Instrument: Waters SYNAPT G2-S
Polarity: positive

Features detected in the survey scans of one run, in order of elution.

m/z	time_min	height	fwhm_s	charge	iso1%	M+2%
873.291	17.32	2.1e2	26	-	-	-
615.470	17.32	1.8e2	19	-	-	-
259.254	17.32	1.7e2	20	-	-	-
614.198	17.36	4.7e2	51	-	-	-
348.325	17.36	3.6e2	13	-	-	-
721.528	17.36	3.2e2	15	-	-	-
472.459	17.36	2.3e2	24	-	-	-
887.768	17.39	3.5e2	18	-	-	-
408.370	17.39	2.7e2	53	-	-	-
333.058	17.39	2.5e2	13	-	-	-
158.159	17.39	2.0e2	26	-	-	-
950.330	17.39	1.8e2	26	-	-	-
529.531	17.39	1.5e2	13	-	-	-
130.135	17.44	2.8e2	47	-	-	-
876.833	17.44	2.6e2	75	-	-	-
111.085	17.44	2.1e2	24	-	-	-
1014.300	17.44	2.0e2	24	-	-	-
869.744	17.48	5.1e2	22	-	-	-
91.047	17.48	3.6e2	56	-	-	-
1060.332	17.48	3.0e2	15	-	-	-
320.296	17.48	2.8e2	79	-	-	-
332.296	17.48	2.7e2	24	-	-	-
332.667	17.48	2.4e2	15	-	-	-
781.170	17.51	3.1e2	13	-	-	-
517.261	17.51	1.6e2	24	-	-	-
240.226	17.54	3.9e2	24	-	-	-
501.291	17.54	3.6e2	68	-	-	-
371.067	17.54	3.6e2	59	-	-	-
89.100	17.54	3.2e2	37	-	-	-
332.837	17.54	3.0e2	21	-	-	-
838.817	17.54	3.0e2	30	-	-	-
333.015	17.54	2.6e2	15	-	-	-
921.778	17.54	2.3e2	11	-	-	-
789.673	17.54	2.0e2	32	-	-	-
923.250	17.54	2.0e2	28	-	-	-
920.312	17.54	1.9e2	24	-	-	-
440.221	17.54	1.5e2	15	-	-	-
332.302	17.58	5.3e2	20	-	-	-
872.759	17.58	5.2e2	13	-	-	-
874.772	17.58	3.3e2	30	-	-	-
